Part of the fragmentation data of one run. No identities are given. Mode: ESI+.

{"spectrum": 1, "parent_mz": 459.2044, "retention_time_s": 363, "peaks": [[82.884, 9], [124.080, 9], [125.075, 11], [135.046, 9], [135.078, 10], [142.154, 7], [152.069, 25], [156.019, 9], [184.114, 7], [201.122, 8], [202.159, 9], [203.906, 9], [211.044, 9], [211.148, 8], [222.869, 8], [223.145, 9], [232.102, 8], [244.977, 10], [280.184, 10], [304.192, 8], [319.071, 10], [342.808, 10], [348.978, 9], [369.197, 10], [373.209, 9], [399.206, 14], [424.245, 10], [459.205, 100]]}

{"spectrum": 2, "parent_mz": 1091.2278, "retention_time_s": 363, "peaks": [[243.101, 3], [361.234, 54], [362.237, 14], [363.241, 5], [365.135, 100], [365.208, 4], [366.139, 36], [367.146, 4], [421.202, 4], [749.088, 8], [751.075, 6]]}

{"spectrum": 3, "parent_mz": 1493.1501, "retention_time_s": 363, "peaks": [[226.943, 5], [285.166, 6], [288.916, 6], [362.930, 7], [450.409, 7], [594.468, 7], [602.819, 5], [627.081, 5], [628.846, 6], [685.082, 7], [685.133, 8], [686.116, 6], [706.381, 5], [749.093, 6], [751.067, 7], [765.056, 74], [765.158, 5], [766.052, 26], [766.590, 7], [767.052, 100], [768.064, 44], [768.142, 5], [769.067, 18], [770.041, 7], [771.055, 7], [809.194, 7], [1102.653, 5], [1493.139, 5]]}

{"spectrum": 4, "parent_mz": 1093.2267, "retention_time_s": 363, "peaks": [[361.235, 14], [362.234, 8], [362.931, 3], [365.136, 100], [366.138, 26], [367.153, 4], [368.222, 4], [485.124, 4], [749.078, 4], [751.072, 6]]}

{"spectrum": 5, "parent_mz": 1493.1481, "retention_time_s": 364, "peaks": [[223.154, 8], [293.157, 8], [328.919, 11], [371.151, 9], [425.970, 12], [479.250, 8], [488.227, 7], [523.313, 8], [589.815, 9], [643.787, 9], [669.783, 8], [682.446, 8], [685.120, 8], [686.116, 8], [688.218, 9], [695.070, 8], [707.132, 8], [751.093, 10], [752.107, 10], [765.057, 100], [766.056, 31], [767.048, 66], [768.056, 68], [769.047, 21], [770.110, 8], [914.640, 8], [928.263, 8], [1136.328, 10]]}

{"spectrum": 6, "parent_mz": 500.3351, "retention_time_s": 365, "peaks": [[117.071, 5], [139.114, 5], [161.137, 5], [165.110, 6], [197.159, 5], [226.095, 4], [226.957, 6], [236.167, 5], [238.160, 5], [257.153, 7], [258.144, 5], [289.212, 8], [298.211, 6], [300.798, 6], [305.980, 5], [307.182, 5], [340.152, 6], [370.233, 13], [384.750, 4], [387.139, 5], [387.249, 22], [388.241, 6], [397.209, 5], [452.320, 5], [466.309, 5], [483.323, 6], [494.341, 5], [500.334, 100]]}

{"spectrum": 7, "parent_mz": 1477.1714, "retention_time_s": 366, "peaks": [[223.139, 5], [262.177, 3], [301.182, 5], [361.180, 4], [379.188, 4], [408.094, 4], [421.200, 16], [422.204, 5], [425.100, 6], [467.111, 6], [485.117, 7], [549.109, 12], [550.099, 3], [550.113, 4], [609.130, 12], [610.129, 5], [669.156, 34], [670.153, 12], [671.166, 8], [689.066, 4], [749.079, 94], [750.082, 40], [751.076, 100], [752.075, 34], [753.076, 8], [754.081, 3], [1475.165, 5], [1477.155, 9]]}

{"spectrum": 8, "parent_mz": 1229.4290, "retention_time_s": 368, "peaks": [[202.833, 6], [237.984, 6], [329.244, 6], [337.675, 6], [366.095, 4], [369.236, 5], [371.242, 5], [379.200, 5], [387.247, 7], [388.254, 5], [405.174, 5], [439.148, 5], [440.250, 5], [443.190, 5], [449.295, 6], [498.087, 5], [499.065, 6], [500.334, 100], [500.408, 6], [501.339, 53], [502.341, 33], [505.303, 5], [508.239, 5], [703.775, 5], [737.404, 7], [749.077, 5], [750.078, 5], [1122.442, 5]]}

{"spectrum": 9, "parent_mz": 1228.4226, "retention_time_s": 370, "peaks": [[164.121, 5], [168.867, 4], [200.874, 4], [226.937, 4], [288.101, 4], [323.677, 5], [370.237, 10], [375.218, 4], [376.449, 4], [381.777, 4], [388.254, 5], [402.997, 4], [410.241, 5], [478.239, 4], [496.183, 4], [499.274, 4], [500.119, 5], [500.212, 6], [500.334, 100], [501.337, 36], [502.340, 14], [503.333, 4], [503.830, 4], [505.272, 4], [673.624, 4], [749.092, 4], [773.205, 4], [815.847, 4]]}

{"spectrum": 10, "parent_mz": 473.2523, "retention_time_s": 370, "peaks": [[98.979, 12], [133.099, 9], [135.051, 9], [137.096, 9], [164.920, 10], [169.067, 9], [169.095, 11], [181.092, 9], [189.166, 9], [207.114, 10], [222.097, 9], [223.027, 14], [224.150, 10], [233.143, 13], [236.147, 10], [237.143, 18], [239.156, 9], [301.230, 11], [330.398, 14], [370.182, 10], [402.223, 9], [409.235, 11], [469.165, 10], [470.174, 26], [471.165, 13], [471.317, 15], [471.351, 13], [473.249, 100]]}

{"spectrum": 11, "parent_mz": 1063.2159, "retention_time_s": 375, "peaks": [[223.151, 11], [225.153, 7], [241.161, 10], [279.173, 7], [280.181, 9], [297.181, 8], [335.125, 91], [336.131, 27], [337.133, 11], [361.174, 12], [379.190, 15], [407.087, 11], [421.196, 30], [422.202, 16], [425.097, 13], [481.214, 15], [482.219, 7], [485.116, 12], [549.106, 13], [609.130, 15], [610.127, 7], [669.149, 26], [670.158, 9], [749.077, 85], [750.087, 21], [751.078, 100], [752.080, 19], [753.086, 6]]}

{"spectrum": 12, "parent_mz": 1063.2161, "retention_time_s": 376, "peaks": [[211.148, 6], [213.164, 5], [223.149, 9], [238.177, 5], [241.159, 7], [283.166, 5], [301.180, 5], [335.126, 100], [336.131, 16], [361.170, 6], [379.189, 12], [407.085, 7], [421.198, 31], [422.206, 10], [425.096, 10], [467.107, 7], [481.225, 8], [541.244, 7], [549.114, 15], [550.112, 5], [609.132, 16], [610.138, 7], [669.146, 12], [749.080, 67], [750.083, 22], [751.075, 68], [752.085, 23], [753.078, 4]]}

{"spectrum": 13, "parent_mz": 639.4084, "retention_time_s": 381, "peaks": [[119.083, 10], [133.080, 9], [155.071, 9], [181.118, 10], [215.073, 9], [222.141, 9], [230.102, 9], [253.067, 7], [303.139, 9], [306.147, 9], [336.116, 7], [340.306, 7], [350.254, 11], [361.239, 9], [363.325, 8], [365.131, 7], [414.874, 8], [418.881, 9], [441.893, 9], [501.282, 7], [536.507, 8], [551.776, 9], [557.442, 7], [619.578, 7], [637.419, 10], [639.408, 100]]}

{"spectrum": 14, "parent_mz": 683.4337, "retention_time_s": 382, "peaks": [[111.061, 7], [144.081, 5], [171.067, 7], [183.149, 6], [209.224, 5], [232.093, 4], [243.124, 5], [249.125, 5], [291.224, 7], [302.097, 5], [302.153, 5], [322.869, 5], [349.246, 5], [357.134, 6], [375.257, 5], [398.984, 5], [435.222, 6], [451.284, 6], [474.954, 6], [496.472, 5], [501.322, 5], [504.812, 5], [546.315, 5], [620.906, 7], [622.568, 5], [630.789, 5], [681.385, 5], [683.435, 100]]}

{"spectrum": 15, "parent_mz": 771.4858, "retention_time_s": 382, "peaks": [[133.086, 6], [162.938, 5], [193.142, 6], [194.111, 5], [226.958, 5], [267.137, 5], [275.054, 4], [278.026, 6], [311.934, 5], [339.701, 6], [343.169, 6], [344.257, 5], [421.226, 4], [489.230, 6], [491.257, 4], [507.539, 5], [530.132, 5], [596.003, 6], [599.413, 5], [619.196, 5], [707.836, 5], [717.548, 5], [734.343, 5], [767.417, 5], [768.051, 6], [768.514, 5], [769.423, 4], [771.486, 100]]}

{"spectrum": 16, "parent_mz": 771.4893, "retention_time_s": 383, "peaks": [[157.065, 5], [224.139, 5], [238.165, 6], [246.146, 6], [247.134, 9], [249.099, 6], [249.156, 5], [249.219, 5], [251.155, 5], [263.174, 5], [268.916, 5], [278.109, 5], [289.152, 5], [298.844, 5], [310.119, 5], [335.113, 5], [335.145, 5], [369.243, 5], [419.230, 5], [482.763, 5], [483.314, 7], [484.312, 5], [545.303, 10], [566.903, 6], [767.037, 6], [768.056, 5], [769.088, 5], [771.486, 100]]}

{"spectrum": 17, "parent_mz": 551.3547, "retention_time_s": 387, "peaks": [[112.042, 7], [157.077, 7], [172.110, 6], [188.070, 7], [199.096, 12], [215.097, 7], [216.098, 9], [225.123, 8], [235.101, 9], [237.156, 7], [243.133, 7], [243.161, 8], [274.223, 7], [282.899, 8], [325.829, 7], [326.951, 7], [336.123, 7], [352.179, 9], [368.051, 7], [371.197, 8], [372.206, 7], [419.178, 7], [433.225, 9], [465.246, 13], [510.102, 8], [535.240, 8], [541.756, 7], [551.355, 100]]}

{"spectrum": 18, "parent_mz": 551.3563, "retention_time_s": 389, "peaks": [[142.061, 3], [148.078, 4], [155.073, 4], [170.090, 3], [184.114, 4], [186.080, 4], [201.074, 4], [214.111, 4], [215.100, 4], [265.134, 3], [288.155, 5], [306.033, 4], [311.142, 9], [323.176, 4], [348.855, 4], [359.983, 4], [404.954, 4], [407.891, 4], [416.932, 4], [425.200, 4], [427.174, 5], [465.252, 6], [517.750, 5], [548.331, 4], [548.364, 4], [549.091, 4], [549.341, 4], [551.357, 100]]}

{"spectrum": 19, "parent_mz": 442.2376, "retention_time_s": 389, "peaks": [[123.084, 7], [123.119, 6], [133.097, 7], [134.056, 6], [161.134, 6], [179.115, 6], [194.991, 6], [220.927, 6], [221.189, 20], [222.192, 9], [225.115, 7], [283.214, 6], [295.167, 6], [308.723, 6], [315.176, 6], [322.058, 6], [323.206, 9], [341.177, 7], [355.154, 6], [362.286, 6], [372.106, 7], [372.168, 7], [379.293, 6], [383.209, 6], [419.932, 8], [440.276, 7], [440.480, 8], [442.239, 100]]}

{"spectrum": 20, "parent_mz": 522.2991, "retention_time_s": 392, "peaks": [[159.107, 6], [173.133, 7], [208.077, 7], [235.162, 8], [251.195, 7], [251.866, 6], [253.216, 6], [256.798, 8], [264.082, 7], [267.785, 8], [270.751, 7], [274.085, 9], [274.167, 7], [283.090, 6], [289.151, 17], [290.159, 12], [298.136, 6], [317.857, 6], [394.754, 7], [403.737, 7], [423.492, 7], [440.530, 9], [444.290, 6], [470.269, 8], [487.322, 9], [501.398, 6], [519.325, 6], [522.298, 100]]}

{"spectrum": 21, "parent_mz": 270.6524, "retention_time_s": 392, "peaks": [[46.041, 46], [89.867, 54], [105.072, 57], [133.098, 46], [135.079, 47], [137.129, 60], [137.974, 65], [143.084, 60], [148.049, 50], [163.114, 53], [165.056, 55], [169.020, 50], [176.004, 48], [177.126, 48], [185.036, 53], [189.136, 63], [194.967, 46], [213.070, 62], [213.169, 54], [216.189, 48], [240.065, 48], [245.119, 55], [251.207, 89], [254.122, 100], [255.120, 51], [257.168, 53], [258.974, 55], [263.097, 47]]}

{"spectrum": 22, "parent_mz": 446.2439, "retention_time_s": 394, "peaks": [[88.894, 5], [112.929, 5], [137.133, 5], [139.994, 5], [143.084, 5], [153.075, 5], [173.054, 5], [188.116, 6], [209.883, 5], [215.018, 6], [275.206, 5], [289.152, 6], [301.157, 4], [308.167, 5], [309.832, 5], [313.176, 5], [317.084, 5], [366.419, 5], [380.189, 7], [381.202, 4], [383.205, 5], [389.182, 7], [395.034, 6], [405.174, 4], [432.327, 5], [438.473, 4], [444.339, 5], [446.243, 100]]}

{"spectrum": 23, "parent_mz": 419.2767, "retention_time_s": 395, "peaks": [[105.068, 11], [127.040, 7], [145.114, 6], [167.108, 5], [187.069, 6], [200.158, 5], [251.199, 5], [255.084, 5], [262.141, 6], [268.156, 7], [289.152, 5], [293.138, 5], [313.127, 5], [321.151, 5], [322.161, 6], [333.166, 5], [339.158, 5], [355.263, 5], [357.216, 5], [370.449, 6], [381.206, 6], [389.304, 5], [392.231, 5], [397.276, 6], [408.445, 6], [414.416, 5], [416.253, 6], [419.276, 100]]}

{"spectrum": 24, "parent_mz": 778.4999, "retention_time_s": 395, "peaks": [[180.192, 7], [192.101, 9], [212.147, 7], [223.151, 8], [223.249, 7], [275.183, 6], [291.183, 8], [295.170, 6], [309.114, 6], [309.160, 6], [311.140, 9], [341.188, 7], [365.262, 6], [391.715, 6], [416.724, 7], [448.279, 6], [505.322, 7], [505.680, 6], [506.132, 6], [506.324, 100], [507.325, 60], [507.410, 6], [508.335, 14], [523.299, 10], [530.242, 8], [664.215, 7], [757.525, 7], [775.277, 7]]}

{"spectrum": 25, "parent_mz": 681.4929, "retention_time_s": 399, "peaks": [[142.164, 7], [167.103, 8], [200.119, 10], [239.141, 10], [244.125, 9], [274.880, 8], [287.197, 7], [293.979, 8], [295.155, 8], [327.107, 9], [331.227, 10], [346.874, 8], [376.844, 7], [393.198, 10], [450.820, 7], [460.673, 10], [568.873, 8], [618.668, 8], [639.483, 8], [645.011, 7], [678.465, 9], [679.367, 10], [681.493, 100]]}

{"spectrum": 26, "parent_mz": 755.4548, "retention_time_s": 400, "peaks": [[135.053, 11], [142.159, 6], [166.124, 6], [229.206, 6], [290.156, 7], [295.198, 6], [301.904, 5], [341.219, 6], [351.242, 6], [365.133, 6], [367.171, 5], [378.275, 5], [405.078, 6], [422.158, 5], [477.187, 6], [479.265, 8], [480.281, 13], [505.265, 6], [511.264, 6], [530.334, 9], [541.488, 6], [550.830, 6], [627.281, 6], [642.349, 5], [660.390, 6], [753.407, 5], [753.463, 10], [755.450, 100]]}

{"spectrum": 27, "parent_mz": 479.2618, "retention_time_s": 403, "peaks": [[103.058, 4], [122.103, 4], [123.084, 6], [123.114, 4], [143.030, 7], [184.076, 5], [197.993, 4], [221.191, 7], [223.057, 4], [239.149, 5], [240.057, 6], [248.202, 4], [253.065, 8], [315.222, 5], [327.107, 5], [328.178, 4], [341.208, 49], [341.254, 4], [342.212, 15], [342.745, 6], [343.212, 7], [345.170, 4], [379.173, 7], [380.185, 6], [392.696, 4], [461.249, 25], [462.260, 6], [479.262, 100]]}

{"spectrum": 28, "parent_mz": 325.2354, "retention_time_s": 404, "peaks": [[119.990, 8], [128.115, 8], [149.131, 7], [156.992, 8], [166.011, 9], [185.012, 8], [189.007, 9], [190.177, 7], [195.038, 10], [221.148, 7], [231.123, 10], [245.117, 10], [245.138, 8], [252.864, 8], [255.240, 8], [265.218, 7], [276.180, 11], [279.228, 8], [283.116, 7], [283.140, 8], [287.312, 6], [293.213, 7], [294.220, 7], [303.177, 7], [309.765, 7], [323.193, 8], [323.238, 10], [325.235, 100]]}

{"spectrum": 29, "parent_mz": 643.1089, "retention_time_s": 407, "peaks": [[141.141, 7], [182.025, 6], [207.125, 6], [222.020, 34], [224.045, 6], [259.128, 6], [271.163, 6], [306.203, 7], [319.249, 7], [328.140, 7], [364.117, 16], [398.905, 8], [408.103, 73], [409.098, 16], [410.095, 26], [411.091, 10], [424.091, 10], [492.233, 9], [538.099, 10], [563.139, 10], [565.142, 8], [607.129, 32], [608.131, 18], [609.124, 20], [639.393, 15], [640.297, 8], [640.397, 8], [643.111, 100]]}

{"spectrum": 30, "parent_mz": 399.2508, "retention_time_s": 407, "peaks": [[117.065, 7], [129.066, 11], [134.023, 7], [144.975, 7], [155.086, 7], [157.092, 7], [176.996, 7], [177.107, 9], [178.194, 7], [228.041, 7], [237.168, 7], [275.044, 10], [282.156, 8], [286.314, 8], [289.132, 7], [299.157, 8], [310.312, 8], [322.093, 7], [322.175, 7], [329.237, 7], [333.941, 10], [339.191, 8], [354.139, 9], [358.715, 7], [365.270, 7], [384.302, 7], [397.209, 7], [399.250, 100]]}

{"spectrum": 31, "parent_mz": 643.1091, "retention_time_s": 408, "peaks": [[93.073, 9], [150.137, 10], [151.981, 10], [157.097, 8], [206.025, 9], [222.023, 56], [291.030, 10], [324.165, 10], [331.214, 9], [371.158, 8], [374.063, 8], [393.181, 8], [408.099, 59], [409.099, 20], [410.101, 18], [411.104, 16], [425.099, 8], [426.082, 13], [493.091, 18], [507.826, 12], [556.639, 10], [572.947, 8], [598.332, 11], [607.127, 30], [609.145, 17], [641.266, 10], [641.347, 10], [643.103, 100]]}

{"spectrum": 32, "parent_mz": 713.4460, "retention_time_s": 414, "peaks": [[129.052, 3], [135.996, 3], [220.092, 3], [226.946, 3], [226.970, 3], [268.936, 3], [272.176, 3], [290.163, 3], [341.262, 3], [351.175, 3], [405.322, 3], [410.277, 3], [463.251, 4], [475.271, 4], [490.260, 3], [491.247, 6], [503.308, 8], [504.320, 4], [587.371, 3], [600.363, 42], [601.218, 3], [601.362, 19], [607.142, 3], [613.391, 6], [614.357, 3], [653.564, 3], [671.271, 3], [713.445, 100]]}

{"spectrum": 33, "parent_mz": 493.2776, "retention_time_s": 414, "peaks": [[88.039, 7], [125.057, 11], [126.065, 7], [149.097, 8], [161.134, 9], [175.057, 8], [215.094, 8], [222.186, 8], [236.130, 8], [248.149, 7], [259.134, 7], [268.959, 8], [271.196, 8], [283.086, 7], [317.167, 8], [323.198, 10], [342.133, 10], [342.229, 7], [373.251, 9], [378.150, 7], [403.297, 9], [426.191, 8], [473.277, 7], [476.272, 13], [482.750, 8], [490.816, 9], [491.297, 100], [493.274, 37]]}

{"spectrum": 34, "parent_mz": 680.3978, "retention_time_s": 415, "peaks": [[311.145, 6], [311.194, 5], [327.134, 7], [329.158, 12], [411.196, 7], [413.180, 6], [420.919, 6], [429.205, 11], [430.194, 7], [440.235, 6], [449.058, 6], [449.251, 7], [488.323, 5], [510.274, 7], [523.562, 6], [524.285, 10], [525.288, 10], [526.265, 13], [531.295, 6], [542.294, 39], [543.298, 16], [544.314, 5], [549.315, 10], [644.381, 12], [645.378, 6], [662.397, 9], [663.391, 8], [680.396, 100]]}

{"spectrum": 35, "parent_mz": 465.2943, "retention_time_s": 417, "peaks": [[143.083, 9], [166.088, 8], [188.108, 9], [194.050, 6], [227.047, 8], [243.046, 9], [274.971, 6], [295.149, 7], [341.651, 6], [351.432, 6], [372.401, 7], [383.211, 5], [384.231, 6], [397.090, 8], [429.220, 7], [433.196, 8], [443.177, 5], [453.269, 6], [463.199, 6], [463.292, 12], [465.290, 100]]}

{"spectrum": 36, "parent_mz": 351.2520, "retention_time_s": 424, "peaks": [[60.929, 4], [61.072, 4], [95.090, 3], [111.090, 4], [119.042, 5], [138.133, 3], [139.009, 4], [159.087, 5], [177.998, 4], [179.040, 4], [195.064, 3], [197.929, 3], [204.094, 5], [206.927, 3], [265.144, 3], [273.176, 3], [277.217, 4], [283.230, 3], [289.176, 3], [296.180, 3], [308.265, 3], [310.379, 3], [311.203, 4], [319.089, 3], [323.899, 3], [335.773, 4], [349.179, 13], [351.250, 100]]}

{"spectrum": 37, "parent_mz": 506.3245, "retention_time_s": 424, "peaks": [[115.030, 4], [115.050, 3], [153.191, 5], [181.995, 4], [214.123, 5], [236.164, 3], [238.132, 4], [239.122, 4], [267.814, 3], [294.958, 4], [315.180, 4], [322.217, 4], [326.243, 7], [334.650, 5], [353.229, 3], [371.174, 4], [371.695, 4], [379.339, 5], [391.089, 4], [402.075, 4], [405.162, 4], [418.779, 4], [429.224, 3], [442.010, 3], [474.963, 5], [493.708, 3], [504.298, 3], [506.324, 100]]}

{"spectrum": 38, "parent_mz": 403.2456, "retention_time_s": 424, "peaks": [[100.111, 6], [117.067, 7], [138.981, 7], [149.136, 7], [171.075, 6], [200.908, 5], [203.055, 6], [209.157, 9], [259.243, 7], [260.077, 10], [279.066, 7], [280.760, 6], [286.172, 7], [291.114, 12], [298.101, 7], [301.741, 7], [305.253, 5], [340.361, 7], [341.222, 4], [365.191, 7], [378.185, 6], [387.229, 5], [396.686, 5], [403.245, 100]]}

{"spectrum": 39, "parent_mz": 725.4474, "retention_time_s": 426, "peaks": [[107.091, 8], [175.139, 9], [218.099, 9], [222.183, 8], [234.111, 8], [247.106, 7], [288.154, 18], [301.222, 9], [311.179, 8], [323.083, 8], [333.182, 11], [341.261, 8], [393.094, 8], [396.102, 7], [426.129, 8], [451.157, 8], [453.300, 12], [494.271, 7], [500.266, 9], [578.002, 7], [598.346, 7], [626.376, 17], [627.361, 12], [696.591, 10], [710.098, 8], [723.426, 10], [723.491, 10], [725.441, 100]]}

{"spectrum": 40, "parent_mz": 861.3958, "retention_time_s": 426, "peaks": [[221.187, 4], [341.207, 12], [389.170, 5], [391.101, 4], [393.190, 7], [394.176, 3], [457.384, 3], [474.481, 3], [475.265, 28], [476.266, 14], [477.273, 4], [493.276, 100], [494.280, 24], [495.290, 12], [501.243, 3]]}

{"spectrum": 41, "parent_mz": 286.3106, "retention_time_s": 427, "peaks": [[111.013, 7], [113.132, 8], [117.069, 9], [128.061, 8], [141.126, 7], [143.062, 8], [144.004, 8], [169.152, 8], [173.132, 7], [174.150, 8], [186.093, 6], [193.122, 9], [207.139, 7], [214.166, 6], [226.793, 9], [237.214, 6], [238.214, 6], [267.202, 6], [284.289, 8], [284.332, 30], [286.310, 100]]}

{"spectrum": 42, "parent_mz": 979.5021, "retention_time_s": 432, "peaks": [[161.127, 8], [203.821, 5], [235.889, 6], [244.200, 6], [255.021, 8], [294.190, 8], [299.203, 8], [321.180, 20], [322.183, 14], [323.180, 10], [341.214, 7], [342.863, 6], [369.428, 5], [381.205, 22], [382.206, 7], [383.222, 7], [413.209, 7], [413.237, 7], [414.240, 9], [441.224, 39], [442.231, 7], [452.457, 7], [461.241, 6], [501.247, 100], [502.247, 42], [503.253, 11], [939.174, 7], [976.511, 9]]}

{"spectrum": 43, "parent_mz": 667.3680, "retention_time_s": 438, "peaks": [[107.089, 3], [107.966, 3], [220.099, 3], [229.115, 3], [295.180, 4], [326.825, 3], [346.187, 4], [366.183, 4], [371.162, 3], [376.341, 4], [379.215, 3], [384.910, 3], [456.835, 3], [457.277, 3], [493.264, 5], [494.309, 3], [502.846, 3], [515.741, 3], [528.222, 4], [550.387, 3], [608.347, 4], [620.419, 4], [664.405, 6], [664.448, 4], [665.367, 4], [665.445, 5], [665.826, 4], [667.365, 100]]}

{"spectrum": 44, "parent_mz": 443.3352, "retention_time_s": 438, "peaks": [[95.082, 5], [127.070, 5], [152.074, 6], [169.027, 6], [190.122, 4], [205.190, 4], [231.099, 4], [237.251, 7], [254.255, 6], [261.126, 5], [273.014, 5], [274.994, 6], [283.193, 4], [285.159, 6], [296.128, 5], [323.193, 10], [340.157, 7], [346.076, 4], [368.250, 5], [383.221, 5], [431.396, 5], [438.010, 5], [440.329, 4], [441.167, 4], [441.204, 4], [441.294, 5], [441.345, 5], [443.333, 100]]}

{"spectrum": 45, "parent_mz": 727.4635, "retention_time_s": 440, "peaks": [[107.964, 7], [143.117, 7], [155.992, 6], [209.126, 6], [229.079, 7], [343.216, 7], [359.220, 8], [360.224, 12], [374.193, 6], [413.280, 9], [425.217, 15], [426.220, 8], [426.273, 7], [448.759, 7], [505.263, 6], [525.139, 7], [581.361, 8], [613.291, 6], [614.379, 55], [615.289, 6], [615.369, 27], [615.408, 11], [634.633, 7], [658.074, 7], [709.461, 7], [710.575, 9], [725.461, 8], [727.461, 100]]}

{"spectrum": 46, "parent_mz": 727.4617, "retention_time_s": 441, "peaks": [[61.957, 4], [159.082, 4], [217.092, 3], [220.096, 4], [289.193, 4], [292.182, 3], [321.175, 7], [322.182, 4], [347.186, 4], [379.223, 4], [425.206, 4], [445.145, 4], [457.158, 5], [468.302, 3], [501.284, 3], [517.317, 5], [557.700, 4], [598.838, 4], [601.402, 4], [613.183, 3], [613.770, 3], [614.374, 28], [615.377, 12], [632.188, 4], [635.114, 4], [654.943, 3], [725.451, 6], [727.458, 100]]}

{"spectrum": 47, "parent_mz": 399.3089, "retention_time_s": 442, "peaks": [[90.919, 1], [112.070, 2], [124.050, 1], [167.976, 1], [172.105, 2], [198.932, 1], [200.051, 1], [203.139, 1], [211.160, 1], [258.202, 1], [260.234, 2], [279.731, 1], [281.221, 1], [294.138, 1], [297.181, 1], [299.157, 1], [309.181, 1], [319.149, 1], [319.331, 1], [330.693, 1], [341.180, 1], [343.235, 1], [358.255, 1], [381.246, 2], [390.042, 1], [390.093, 2], [397.229, 1], [399.308, 100]]}

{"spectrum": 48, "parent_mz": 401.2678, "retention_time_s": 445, "peaks": [[144.097, 6], [160.085, 5], [167.026, 6], [173.135, 5], [185.066, 5], [185.101, 6], [192.128, 7], [227.060, 5], [258.785, 5], [259.144, 5], [259.314, 5], [263.830, 6], [270.053, 6], [288.135, 6], [301.212, 5], [317.222, 5], [330.933, 5], [335.146, 6], [355.695, 6], [368.258, 5], [372.225, 7], [376.913, 7], [383.195, 7], [383.319, 5], [399.181, 6], [399.248, 6], [399.308, 95], [401.267, 100]]}

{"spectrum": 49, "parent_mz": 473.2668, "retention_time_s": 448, "peaks": [[99.048, 8], [135.087, 12], [143.091, 8], [163.151, 8], [165.132, 11], [171.122, 8], [183.121, 8], [194.103, 8], [195.113, 11], [213.160, 10], [222.055, 8], [234.104, 8], [284.165, 10], [319.185, 11], [325.208, 10], [335.171, 8], [349.197, 9], [359.141, 9], [393.193, 9], [396.257, 8], [402.276, 8], [404.248, 12], [419.259, 8], [454.502, 8], [457.290, 9], [471.205, 9], [471.325, 9], [473.266, 100]]}

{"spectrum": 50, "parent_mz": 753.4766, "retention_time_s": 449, "peaks": [[156.088, 8], [214.271, 8], [224.163, 8], [232.116, 8], [258.132, 8], [302.245, 10], [307.231, 9], [307.817, 8], [342.162, 8], [347.196, 8], [359.929, 8], [360.163, 7], [361.233, 8], [377.264, 9], [379.230, 8], [383.209, 8], [438.147, 10], [455.241, 9], [494.353, 8], [513.271, 8], [535.759, 9], [547.258, 8], [581.298, 8], [626.377, 40], [627.365, 20], [628.382, 20], [732.476, 8], [753.475, 100]]}

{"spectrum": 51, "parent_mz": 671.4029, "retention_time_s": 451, "peaks": [[109.031, 6], [109.067, 5], [131.042, 5], [133.099, 7], [162.108, 6], [175.149, 6], [212.115, 8], [216.172, 6], [250.112, 6], [301.136, 6], [303.230, 5], [341.162, 7], [342.170, 6], [346.987, 6], [347.195, 100], [348.198, 27], [349.209, 6], [367.183, 9], [371.162, 11], [371.238, 6], [373.153, 9], [488.121, 6], [527.778, 6], [591.327, 6], [668.373, 8], [668.473, 6], [669.379, 15], [671.400, 46]]}

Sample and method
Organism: Cyanobacteria
MS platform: maXis
Method: maXis instrument
Data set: Cyanobacterial collection Plate31
Accession: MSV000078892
